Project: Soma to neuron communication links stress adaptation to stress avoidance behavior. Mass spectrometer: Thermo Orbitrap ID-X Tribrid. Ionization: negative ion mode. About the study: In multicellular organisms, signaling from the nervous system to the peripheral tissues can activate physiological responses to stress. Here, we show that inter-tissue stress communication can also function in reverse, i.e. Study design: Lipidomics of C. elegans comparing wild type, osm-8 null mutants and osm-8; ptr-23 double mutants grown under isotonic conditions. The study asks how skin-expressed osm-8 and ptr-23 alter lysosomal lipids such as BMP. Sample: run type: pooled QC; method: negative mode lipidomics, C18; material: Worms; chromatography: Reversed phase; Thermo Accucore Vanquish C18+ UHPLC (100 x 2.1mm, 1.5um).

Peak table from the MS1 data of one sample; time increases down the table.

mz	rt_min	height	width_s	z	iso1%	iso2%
315.2174	1.14	9.9e4	18	-	-	-
510.2185	1.14	9.9e4	11	-	-	-
339.0741	1.14	9.4e4	8	-	-	-
339.2536	1.14	9.3e4	26	-	-	-
447.2598	1.14	9.2e4	18	-	-	-
425.3269	1.14	9.0e4	15	-	-	-
515.2492	1.14	8.8e4	20	-	-	-
369.1549	1.14	8.6e4	18	-	-	-
369.1915	1.14	8.4e4	15	-	-	-
289.2019	1.14	8.0e4	14	-	-	-
274.1375	1.14	8.0e4	14	-	-	-
537.2548	1.14	7.3e4	23	-	-	-
549.2911	1.14	7.2e4	21	-	-	-
385.2954	1.14	5.9e4	20	-	-	-
289.0927	1.14	5.8e4	32	-	-	-
273.2070	1.14	5.6e4	11	-	-	-
305.0229	1.14	5.3e4	11	-	-	-
393.1760	1.14	4.8e4	14	-	-	-
287.1862	1.16	3.6e5	14	-	-	-
263.1650	1.16	3.3e5	12	-	-	-
311.2225	1.16	3.2e5	15	-	-	-
459.2233	1.16	2.1e5	9	1	39	-
371.1712	1.16	2.0e5	15	-	-	-
321.1705	1.16	1.9e5	12	-	-	-
476.1920	1.16	1.6e5	9	-	-	-
347.2071	1.16	1.5e5	15	-	-	-
445.2075	1.16	1.4e5	20	-	-	-
450.2619	1.16	1.4e5	12	-	-	-
261.1141	1.16	1.2e5	8	-	-	-
494.2882	1.16	1.2e5	6	-	-	-
401.2539	1.16	1.1e5	18	-	-	-
297.2069	1.16	1.1e5	24	-	-	-
474.2413	1.16	1.1e5	11	-	-	-
335.1709	1.16	1.1e5	14	-	-	-
250.1527	1.16	1.0e5	8	-	-	-
447.0832	1.16	1.0e5	11	-	-	-
451.2183	1.16	9.9e4	14	-	-	-
265.1807	1.16	9.6e4	17	-	-	-
409.2074	1.16	9.5e4	12	-	-	-
391.2338	1.16	9.4e4	14	-	-	-
355.2122	1.16	9.4e4	23	-	-	-
469.3171	1.16	8.9e4	12	-	-	-
323.2226	1.16	8.7e4	27	-	-	-
349.2015	1.16	8.3e4	12	-	-	-
431.2647	1.16	8.2e4	27	-	-	-
523.2754	1.16	8.1e4	20	-	-	-
547.2759	1.16	8.1e4	21	-	-	-
475.2904	1.16	8.0e4	15	-	-	-
287.2226	1.16	7.8e4	12	-	-	-
446.0661	1.16	7.6e4	12	-	-	-
367.2485	1.16	7.6e4	29	-	-	-
331.1913	1.16	7.5e4	12	-	-	-
397.2225	1.16	7.4e4	18	-	-	-
511.0427	1.16	6.8e4	9	-	-	-
448.2265	1.16	6.7e4	18	-	-	-
427.1970	1.16	6.2e4	40	-	-	-
360.1740	1.16	6.1e4	29	-	-	-
436.0079	1.16	6.1e4	11	-	-	-
345.1188	1.16	6.0e4	12	-	-	-
369.1319	1.16	5.9e4	15	-	-	-
375.0241	1.16	5.7e4	14	-	-	-
563.2707	1.16	5.7e4	24	-	-	-
385.0991	1.16	5.5e4	21	-	-	-
425.2905	1.16	5.3e4	24	-	-	-
489.3063	1.16	5.1e4	14	-	-	-
605.3170	1.16	5.0e4	14	-	-	-
289.1292	1.19	3.9e5	18	-	-	-
451.1702	1.19	3.9e5	12	1	33	-
407.1917	1.19	3.0e5	12	-	-	-
391.1969	1.19	2.8e5	14	-	-	-
335.2225	1.19	2.5e5	14	-	-	-
333.2069	1.19	2.3e5	15	-	-	-
325.2382	1.19	2.2e5	17	-	-	-
325.2019	1.19	2.0e5	12	-	-	-
333.1920	1.19	1.7e5	12	-	-	-
361.1500	1.19	1.7e5	12	-	-	-
463.2183	1.19	1.6e5	20	-	-	-
357.2278	1.19	1.6e5	12	-	-	-
489.2699	1.19	1.5e5	15	-	-	-
477.2701	1.19	1.5e5	14	-	-	-
405.2127	1.19	1.4e5	17	-	-	-
433.2440	1.19	1.4e5	17	-	-	-
325.1478	1.19	1.3e5	11	-	-	-
549.2557	1.19	1.3e5	12	-	-	-
443.2281	1.19	1.3e5	14	-	-	-
429.1913	1.19	1.3e5	15	-	-	-
660.3151	1.19	1.3e5	6	-	-	-
421.2076	1.19	1.2e5	23	-	-	-
469.2286	1.19	1.2e5	15	-	-	-
399.2385	1.19	1.1e5	12	-	-	-
351.2174	1.19	1.1e5	27	-	-	-
577.2863	1.19	1.1e5	15	-	-	-
271.0821	1.19	1.1e5	9	-	-	-
299.2226	1.19	1.1e5	23	-	-	-
490.2567	1.19	1.1e5	11	-	-	-
485.2386	1.19	1.1e5	15	-	-	-
295.1913	1.19	1.1e5	17	-	-	-
377.2177	1.19	1.1e5	9	-	-	-
539.2706	1.19	1.0e5	17	-	-	-
421.2258	1.19	1.0e5	14	-	-	-
501.2338	1.19	1.0e5	15	-	-	-
453.2340	1.19	1.0e5	18	-	-	-
418.2156	1.19	9.9e4	9	-	-	-
492.9781	1.19	9.9e4	15	-	-	-
303.2175	1.19	9.8e4	14	-	-	-
501.3067	1.19	9.5e4	14	-	-	-
353.2330	1.19	9.3e4	26	-	-	-
401.2906	1.19	9.1e4	24	-	-	-
349.1865	1.19	9.0e4	21	-	-	-
305.1240	1.19	8.9e4	18	-	-	-
325.1840	1.19	8.9e4	14	-	-	-
318.1637	1.19	8.8e4	17	-	-	-
355.2849	1.19	8.7e4	12	-	-	-
591.3384	1.19	8.6e4	17	-	-	-
527.2708	1.19	8.5e4	15	-	-	-
397.2590	1.19	8.0e4	26	-	-	-
415.2696	1.19	7.9e4	31	-	-	-
441.2852	1.19	7.9e4	29	-	-	-
455.3009	1.19	7.7e4	11	-	-	-
346.1585	1.19	7.7e4	29	-	-	-
439.1096	1.19	7.6e4	9	-	-	-
463.2549	1.19	7.6e4	17	-	-	-
456.2026	1.19	7.5e4	8	-	-	-
311.1684	1.19	7.5e4	17	-	-	-
413.2903	1.19	7.3e4	11	-	-	-
470.1873	1.19	7.3e4	18	-	-	-
507.2445	1.19	7.3e4	21	-	-	-
291.1963	1.19	7.2e4	9	-	-	-
395.2433	1.19	7.2e4	17	-	-	-
459.2961	1.19	6.9e4	21	-	-	-
575.3070	1.19	6.8e4	12	-	-	-
427.3060	1.19	6.7e4	32	-	-	-
387.2747	1.19	6.6e4	24	-	-	-
577.3223	1.19	6.6e4	14	-	-	-
403.1607	1.19	6.6e4	31	-	-	-
307.1913	1.19	6.5e4	18	-	-	-
559.2755	1.19	6.4e4	14	-	-	-
323.1499	1.19	6.3e4	44	-	-	-
373.2591	1.19	6.3e4	24	-	-	-
427.2698	1.19	6.3e4	24	-	-	-
559.3124	1.19	6.2e4	8	-	-	-
455.2283	1.19	6.1e4	8	-	-	-
385.1172	1.19	5.9e4	14	-	-	-
381.0087	1.19	5.3e4	35	-	-	-
421.1548	1.22	3.6e5	12	1	18	31
299.1498	1.22	3.5e5	18	-	-	-
329.1603	1.22	3.5e5	21	-	-	-
887.4211	1.22	3.4e5	12	1	63	-
448.2464	1.22	3.3e5	6	-	-	-
293.0865	1.22	3.2e5	9	-	-	-
313.2382	1.22	3.1e5	11	-	-	-
285.2069	1.22	2.9e5	23	-	-	-
492.2725	1.22	2.6e5	8	-	-	-
431.1836	1.22	2.6e5	11	1	27	-
535.2327	1.22	2.5e5	12	1	46	-
427.2334	1.22	2.5e5	11	-	-	-
291.0908	1.22	2.2e5	11	-	-	-
375.2019	1.22	2.1e5	26	-	-	-
510.9888	1.22	2.1e5	9	1	36	-
283.1913	1.22	2.0e5	31	-	-	-
473.2465	1.22	1.8e5	11	-	-	-
309.2070	1.22	1.8e5	18	-	-	-
481.2285	1.22	1.8e5	17	-	-	-
327.2175	1.22	1.5e5	23	-	-	-
301.2019	1.22	1.5e5	14	-	-	-
363.1656	1.22	1.4e5	17	-	-	-
473.1829	1.22	1.4e5	6	-	-	-
461.2754	1.22	1.3e5	12	-	-	-
383.2799	1.22	1.3e5	17	-	-	-
449.2387	1.22	1.3e5	15	-	-	-
510.2833	1.22	1.3e5	8	-	-	-
373.2228	1.22	1.3e5	27	-	-	-
313.2019	1.22	1.2e5	34	-	-	-
419.2646	1.22	1.2e5	8	-	-	-
277.1807	1.22	1.2e5	17	-	-	-
521.2601	1.22	1.1e5	17	-	-	-
507.2808	1.22	1.1e5	17	-	-	-
333.2280	1.22	1.1e5	9	-	-	-
413.2176	1.22	1.1e5	20	-	-	-
533.2961	1.22	1.1e5	11	-	-	-
517.2648	1.22	1.1e5	12	-	-	-
329.1968	1.22	1.1e5	35	-	-	-
301.0926	1.22	1.0e5	11	-	-	-
371.2800	1.22	9.7e4	14	-	-	-
563.3067	1.22	9.3e4	15	-	-	-
369.3005	1.22	9.2e4	18	-	-	-
519.2446	1.22	8.9e4	18	-	-	-
391.1607	1.22	8.8e4	21	-	-	-
374.1900	1.22	8.7e4	9	-	-	-
340.2934	1.22	8.4e4	18	-	-	-
555.2652	1.22	8.3e4	18	-	-	-
307.1398	1.22	8.3e4	15	-	-	-
529.3015	1.22	7.7e4	23	-	-	-
491.2860	1.22	7.5e4	21	-	-	-
567.2656	1.22	7.2e4	9	-	-	-
457.2073	1.22	7.0e4	34	-	-	-
454.1926	1.22	7.0e4	24	-	-	-
501.2698	1.22	6.9e4	18	-	-	-
369.0681	1.22	6.4e4	14	-	-	-
561.3283	1.22	6.2e4	26	-	-	-
505.2290	1.22	6.2e4	20	-	-	-
436.1822	1.22	6.2e4	8	-	-	-
385.1498	1.22	5.7e4	11	-	-	-
431.0681	1.22	5.6e4	9	-	-	-
284.1219	1.22	5.2e4	11	-	-	-
389.1449	1.22	4.5e4	34	-	-	-
371.0472	1.24	3.1e5	11	-	-	-
447.0634	1.24	1.9e5	18	-	-	-
293.1797	1.24	1.9e5	5	-	-	-
395.1918	1.24	1.8e5	14	-	-	-
363.2021	1.24	1.8e5	27	-	-	-
451.0223	1.24	1.5e5	20	-	-	-
505.2653	1.24	1.5e5	18	-	-	-
309.1013	1.24	1.4e5	11	-	-	-
317.9766	1.24	1.3e5	24	-	-	-
253.1807	1.24	1.3e5	29	-	-	-
493.2653	1.24	1.1e5	17	-	-	-
337.2381	1.24	1.0e5	15	-	-	-
493.2284	1.24	9.5e4	21	-	-	-
339.2172	1.24	7.6e4	32	-	-	-
435.2597	1.24	7.3e4	18	-	-	-
413.3268	1.24	6.7e4	31	-	-	-
353.1966	1.24	5.9e4	40	-	-	-
435.1870	1.24	5.2e4	11	-	-	-
313.0970	1.27	2.1e5	11	-	-	-
514.0177	1.29	6.0e4	6	-	-	-
413.1965	1.34	2.1e5	20	1	34	-
448.0948	1.34	2.1e5	15	1	24	-
294.1237	1.34	1.7e5	12	-	-	-
279.1089	1.34	1.2e5	11	-	-	-
499.0920	1.34	8.3e4	15	-	-	-
498.2624	1.37	1.8e5	9	1	34	-
448.0630	1.37	5.1e4	9	-	-	-
267.1963	1.39	1.2e5	24	-	-	-
424.2465	1.39	5.1e4	6	-	-	-
346.2595	1.42	6.7e4	21	-	-	-
474.2623	1.44	1.8e5	9	-	-	-
360.0459	1.47	1.2e5	9	-	-	-
361.0441	1.47	8.4e4	12	-	-	-
547.0768	1.49	9.6e4	12	-	-	-
574.3148	1.52	1.1e5	12	1	30	-
450.2622	1.55	2.7e5	9	1	21	-
467.2432	1.55	1.5e5	15	1	34	-
494.2882	1.55	6.5e4	11	-	-	-
428.2076	1.57	5.4e4	6	-	-	-
334.9194	1.57	4.9e4	12	-	-	-
394.9402	1.57	4.7e4	8	-	-	-
442.1386	1.60	1.7e5	12	1	14	-
379.1431	1.60	1.5e5	14	-	-	-
439.1645	1.60	7.4e4	14	-	-	-
313.0783	1.62	2.8e5	14	-	-	-
315.1964	1.62	2.7e5	17	1	21	-
415.1195	1.62	1.2e5	12	-	-	-
297.0470	1.62	1.0e5	14	-	-	-
493.1361	1.62	6.1e4	12	-	-	-
525.2008	1.62	6.0e4	11	-	-	-
383.2071	1.62	5.6e4	24	-	-	-
326.2335	1.62	5.0e4	14	-	-	-
362.1316	1.62	4.9e4	12	-	-	-
417.1165	1.62	4.7e4	11	-	-	-
315.2539	1.65	1.1e5	27	-	-	-
391.2849	1.65	4.3e4	14	-	-	-
293.0701	1.67	1.9e5	12	-	-	-
311.1685	1.70	8.8e4	14	-	-	-
754.3927	1.70	7.9e4	18	-	-	-
350.2332	1.70	7.7e4	11	-	-	-
427.0553	1.72	9.4e4	20	-	-	-
508.0616	1.72	5.5e4	18	-	-	-
507.0303	1.75	1.9e5	21	1	41	-
453.1564	1.75	7.1e4	12	-	-	-
476.2778	1.77	9.6e4	8	-	-	-
313.1808	1.77	6.3e4	11	-	-	-
283.0793	1.77	4.4e4	21	-	-	-
271.2277	1.80	3.7e5	27	1	18	-
314.2335	1.80	3.1e5	12	1	20	-
319.2277	1.80	1.8e5	29	1	31	-
301.2171	1.80	9.5e4	15	-	-	-
682.3332	1.83	1.3e5	14	1	38	-
580.2654	1.83	6.6e4	14	-	-	-
603.3034	1.83	5.6e4	18	-	-	-
538.3147	1.85	1.4e5	9	1	28	-
475.1144	1.85	7.8e4	14	-	-	-
526.2934	1.85	6.6e4	14	-	-	-
603.3389	1.85	5.9e4	17	-	-	-
565.2863	1.85	4.4e4	35	-	-	-
302.2335	1.88	2.0e5	11	-	-	-
445.0659	1.88	1.5e5	23	1	35	-
698.3669	1.88	9.1e4	23	1	46	-
296.2230	1.88	6.1e4	11	-	-	-
277.2171	1.88	4.4e4	85	-	-	-
383.1380	1.90	2.9e5	12	-	-	-
324.1157	1.90	9.6e4	12	-	-	-
385.1346	1.90	5.4e4	6	-	-	-
317.2120	1.93	1.9e5	53	1	25	-
421.2261	1.93	1.6e5	8	-	-	-
522.1137	1.95	5.8e4	21	-	-	-
474.2622	1.98	2.9e5	12	1	26	-
436.2466	1.98	1.1e5	11	-	-	-
464.2779	1.98	9.6e4	8	-	-	-
405.2489	1.98	7.3e4	27	-	-	-
276.1603	1.98	7.0e4	11	-	-	-
365.1094	1.98	5.5e4	15	-	-	-
302.9848	1.98	4.4e4	20	-	-	-
526.3147	2.00	1.9e5	9	1	32	-
303.1534	2.00	8.6e4	11	-	-	-
462.2623	2.00	8.4e4	15	-	-	-
293.2121	2.03	2.6e5	21	1	21	-
526.2576	2.03	9.3e4	9	-	-	-
501.0992	2.03	8.2e4	14	-	-	-
564.3304	2.05	6.8e4	15	-	-	-
376.2489	2.08	1.6e5	12	-	-	-
644.4026	2.08	5.4e4	21	-	-	-
385.2017	2.08	5.2e4	6	-	-	-
325.1842	2.11	1.4e5	11	-	-	-
445.2803	2.11	4.5e4	40	-	-	-
321.2434	2.13	1.6e5	18	1	20	-
346.1445	2.13	1.1e5	15	-	-	-
424.2466	2.16	2.3e5	8	-	-	-
351.1660	2.16	1.7e5	14	-	-	-
268.2281	2.16	1.4e5	11	-	-	-
314.2335	2.16	5.1e4	8	-	-	-
473.2829	2.18	3.0e5	23	1	31	-
450.2622	2.18	2.1e5	8	-	-	-
352.2490	2.18	1.5e5	26	-	-	-
369.2101	2.18	5.3e4	6	-	-	-
357.2642	2.18	4.9e4	38	-	-	-
353.1602	2.18	4.9e4	95	-	-	-
980.5120	2.18	4.5e4	53	-	-	-
552.3304	2.21	3.3e5	11	1	32	-
374.0436	2.21	2.5e5	11	-	-	-
375.0417	2.21	1.8e5	12	-	-	-
501.2812	2.21	1.6e5	8	-	-	-
758.4242	2.21	5.6e4	27	-	-	-
293.0700	2.21	5.1e4	9	-	-	-
605.3178	2.21	4.4e4	61	-	-	-
372.2752	2.23	1.4e5	12	-	-	-
312.2543	2.23	8.2e4	14	-	-	-
310.2386	2.23	6.7e4	12	-	-	-
317.1545	2.23	6.3e4	14	-	-	-
684.3491	2.23	4.7e4	21	-	-	-
499.2909	2.26	4.4e4	27	-	-	-
516.1575	2.28	4.9e4	15	-	-	-
750.3981	2.28	4.9e4	18	-	-	-
489.1384	2.28	4.6e4	9	-	-	-
378.2646	2.31	2.5e5	14	1	25	-
292.0900	2.31	7.4e4	14	-	-	-
509.2601	2.31	4.7e4	52	-	-	-
438.2623	2.33	3.8e5	9	-	-	-
285.2434	2.33	1.9e5	26	1	20	-
309.2433	2.33	6.9e4	24	-	-	-
700.3825	2.33	4.9e4	27	-	-	-
361.1325	2.36	2.3e5	20	-	-	-
257.2120	2.36	9.3e4	24	-	-	-
764.4141	2.36	7.2e4	20	-	-	-
379.1433	2.36	5.8e4	9	-	-	-
433.3167	2.36	5.3e4	15	-	-	-
383.1381	2.36	5.0e4	9	-	-	-
485.2388	2.36	4.8e4	76	-	-	-
250.1447	2.39	1.0e5	15	-	-	-
622.3331	2.39	5.7e4	9	-	-	-
295.2277	2.41	2.9e5	40	-	-	-
575.1081	2.41	9.9e4	14	-	-	-
368.0882	2.41	4.9e4	15	-	-	-
596.3340	2.44	1.4e5	5	-	-	-
561.2913	2.44	5.6e4	107	-	-	-
732.4086	2.44	5.3e4	12	-	-	-
561.2548	2.44	5.2e4	47	-	-	-
558.2810	2.46	1.3e5	6	-	-	-
433.0659	2.46	1.2e5	12	-	-	-
493.0327	2.49	5.7e4	21	-	-	-
365.1814	2.49	4.3e4	23	-	-	-
532.3040	2.51	2.0e5	8	-	-	-
565.0674	2.51	1.5e5	9	-	-	-
660.3490	2.51	7.7e4	12	-	-	-
535.2392	2.51	4.5e4	73	-	-	-
377.1637	2.54	7.5e4	12	-	-	-
367.0886	2.56	3.1e5	27	-	-	-
339.1996	2.59	9.1e4	14	-	-	-
296.2311	2.59	6.4e4	30	-	-	-
620.3564	2.59	5.5e4	9	-	-	-
369.0855	2.59	5.0e4	17	-	-	-
690.3979	2.59	4.6e4	11	-	-	-
506.2883	2.61	1.6e5	8	-	-	-
430.3535	2.61	1.3e5	12	-	-	-
281.2122	2.61	8.0e4	20	-	-	-
565.2861	2.64	4.9e4	32	-	-	-
267.1600	2.64	4.4e4	24	-	-	-
416.2004	2.64	4.3e4	17	-	-	-
503.0713	2.64	4.3e4	14	-	-	-
273.1859	2.66	2.6e5	15	1	26	-
676.3823	2.69	6.7e4	21	-	-	-
504.2727	2.72	2.9e5	8	1	28	-
358.1948	2.72	5.1e4	91	-	-	-
393.1762	2.72	4.5e4	52	-	-	-
282.2438	2.74	2.8e5	11	-	-	-
328.2492	2.74	2.3e5	11	-	-	-
318.2204	2.74	1.3e5	11	-	-	-
320.2175	2.74	6.7e4	9	-	-	-
519.0849	2.74	4.6e4	14	-	-	-
499.3273	2.74	4.3e4	24	-	-	-
